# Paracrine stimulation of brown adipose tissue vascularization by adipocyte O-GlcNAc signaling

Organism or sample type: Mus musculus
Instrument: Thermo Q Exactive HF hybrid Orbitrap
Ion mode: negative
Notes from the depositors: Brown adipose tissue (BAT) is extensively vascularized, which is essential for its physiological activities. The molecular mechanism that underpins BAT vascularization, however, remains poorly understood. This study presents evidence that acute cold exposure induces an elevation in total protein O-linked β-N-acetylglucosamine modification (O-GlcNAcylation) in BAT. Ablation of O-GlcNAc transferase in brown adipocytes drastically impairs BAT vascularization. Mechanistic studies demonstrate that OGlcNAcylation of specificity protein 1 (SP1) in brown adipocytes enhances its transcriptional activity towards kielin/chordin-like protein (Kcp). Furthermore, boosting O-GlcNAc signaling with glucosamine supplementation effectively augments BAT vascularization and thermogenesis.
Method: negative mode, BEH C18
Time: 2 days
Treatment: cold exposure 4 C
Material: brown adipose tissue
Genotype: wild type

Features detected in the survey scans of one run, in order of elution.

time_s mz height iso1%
493 287.2224 1.9e4 -
493 328.2492 1.8e4 -
493 253.1807 8.4e4 15
493 284.1654 2.3e4 -
494 277.1443 3.3e4 -
494 395.2438 2.8e4 -
494 379.2101 2.6e4 -
494 345.2103 1.6e4 -
495 333.2070 2.4e4 -
495 195.9533 1.7e4 -
495 517.3163 5.6e4 35
495 291.1599 4.5e4 19
495 534.3066 1.4e4 -
496 248.0798 3.0e5 26
496 497.1669 1.7e5 24
496 249.0777 2.5e4 31
496 213.1132 1.9e4 -
497 519.1484 6.3e4 29
497 308.2230 5.0e4 20
497 360.2754 2.5e4 -
497 381.2256 2.4e4 -
497 267.1963 5.9e4 22
497 243.1963 5.1e4 -
497 316.1951 2.8e4 -
497 371.2186 2.1e4 -
497 470.9937 1.9e4 -
498 397.1081 3.5e5 24
498 443.1134 4.3e4 38
498 277.1443 1.2e5 19
498 433.0847 3.3e4 28
498 460.1034 3.3e4 25
498 587.1369 2.0e4 -
498 171.1391 1.5e4 -
498 250.1810 1.5e4 -
499 362.1220 1.5e4 -
499 442.2920 2.4e4 -
499 407.2801 2.4e4 -
499 325.2383 1.8e4 -
499 425.3020 1.4e4 -
500 445.2917 1.6e4 -
500 319.1914 6.4e4 21
500 475.2844 5.8e4 30
500 385.2053 2.0e4 -
500 351.2176 2.0e4 -
500 308.0991 1.8e4 -
501 274.1844 1.4e5 15
501 335.2227 2.6e4 24
501 342.1720 2.3e4 -
501 348.1849 1.4e4 -
501 355.1948 1.7e5 21
501 279.1963 8.3e4 17
501 289.0868 5.4e4 19
501 358.2598 4.6e4 24
501 309.1528 4.0e4 -
501 265.1806 1.9e4 -
501 558.2844 1.7e4 -
502 499.2842 1.5e5 26
502 253.1807 1.2e5 17
502 344.1901 4.0e4 -
502 313.2383 3.5e5 19
502 249.1494 1.3e5 16
502 270.2152 2.6e4 -
502 381.2256 2.3e4 -
502 349.2152 1.9e4 -
502 375.0211 1.8e4 -
502 374.2547 1.7e4 -
503 459.2022 5.7e4 23
503 449.1734 4.9e4 32
503 356.2442 4.7e4 25
503 208.0979 2.6e4 -
503 298.1844 1.8e5 15
503 366.1719 5.4e4 20
503 289.1476 5.0e4 -
503 434.1593 2.3e4 -
503 221.1546 2.3e4 -
503 517.3162 2.3e4 -
504 177.1649 1.8e5 13
504 330.1743 3.1e4 -
504 383.1621 2.9e4 -
505 498.2889 3.5e4 -
505 385.2231 1.8e4 -
505 308.2229 8.5e4 19
505 431.1836 2.8e4 -
505 421.1551 2.2e4 -
505 448.1740 1.4e4 -
506 295.1371 1.1e5 17
506 344.1997 1.0e5 23
506 378.2261 1.0e5 -
506 346.2154 8.5e4 18
506 371.2186 5.8e4 -
506 354.2284 5.8e4 22
506 373.2343 4.2e4 -
506 157.0119 3.8e4 -
506 395.2162 3.5e4 -
506 337.2383 3.3e4 -
506 348.2310 3.0e4 -
506 446.2135 2.8e4 -
506 99.0064 2.1e4 -
506 115.0208 1.9e4 -
506 180.0337 1.6e4 -
506 368.9379 1.5e4 -
506 192.9706 1.4e4 -
507 110.9758 2.7e5 -
507 121.0295 2.3e5 -
507 165.9791 2.0e5 8
507 102.9568 1.8e5 -
507 219.9840 1.6e5 -
507 288.9527 9.9e4 -
507 220.9654 9.2e4 -
507 356.9403 5.9e4 -
507 104.9539 5.4e4 -
507 260.9577 4.9e4 -
507 328.9454 4.8e4 -
507 306.1743 4.6e4 -
507 152.9782 2.9e4 -
507 294.9531 2.8e4 -
507 381.2257 2.6e4 -
507 424.9277 2.4e4 -
507 97.0118 2.2e4 -
507 349.2152 2.2e4 -
507 362.2102 1.7e4 -
507 300.9503 1.6e4 -
507 265.1806 2.1e5 16
507 348.1427 1.2e5 17
507 331.1526 6.6e4 14
507 278.9239 3.4e4 -
507 250.9290 1.7e4 -
508 94.9251 2.8e4 -
509 361.2384 1.1e5 22
509 309.1682 1.1e5 14
509 326.1584 7.9e4 18
509 377.1556 2.7e4 -
509 305.1757 2.5e4 -
509 445.1429 1.6e4 -
510 456.3077 1.4e4 -
510 299.1393 1.7e4 -
511 307.1913 4.1e4 21
511 256.1916 2.3e4 -
511 255.0877 1.9e4 -
511 360.2755 1.9e5 20
511 350.2466 9.2e4 19
511 377.2656 3.9e4 -
511 359.2075 3.1e4 -
511 320.1900 2.5e4 -
511 362.9406 2.5e4 -
511 330.1743 1.7e4 -
512 313.0783 5.6e4 -
512 91.0221 2.4e4 -
512 320.2342 2.2e4 -
513 197.9632 3.1e4 -
513 283.2276 2.1e4 -
513 267.1963 1.1e5 16
513 315.2539 5.5e4 19
513 277.1806 2.7e4 -
514 243.1963 2.7e5 14
514 283.1371 1.5e5 14
514 174.0020 6.0e4 -
514 285.2068 4.6e4 16
514 370.2056 2.2e4 -
514 311.1837 2.0e4 -
514 351.1247 1.6e4 -
514 229.1807 7.8e4 14
514 309.2069 5.7e4 23
514 210.9367 2.1e4 -
514 336.2311 2.0e4 -
514 346.9115 1.9e4 -
514 314.2336 1.6e4 -
515 293.2120 2.5e5 17
515 459.2022 8.1e4 30
515 270.2072 6.4e4 15
515 449.1735 5.3e4 28
515 291.1963 4.6e4 19
515 465.2193 3.7e4 -
515 429.2426 3.3e4 -
515 492.2380 3.3e4 -
515 475.2480 2.1e4 -
515 341.1004 1.7e4 -
515 361.1995 1.6e4 -
515 333.2047 3.5e4 -
515 281.2120 2.5e4 -
516 335.2227 1.1e5 23
516 483.3111 4.4e4 -
516 363.2152 3.1e4 -
516 308.2230 2.9e4 -
516 354.2285 1.8e4 -
516 344.1997 1.6e4 -
517 501.2998 4.5e4 28
517 240.9284 2.2e4 -
518 377.1557 1.8e5 16
518 299.1393 1.3e5 15
518 483.3686 8.5e4 30
518 445.1428 7.1e4 16
518 505.3504 6.8e4 -
518 491.3541 6.1e4 -
518 367.1269 3.6e4 -
518 181.1599 3.4e4 -
518 313.1827 3.2e4 -
518 513.1300 2.9e4 -
518 353.1944 2.6e4 -
518 399.1376 2.6e4 -
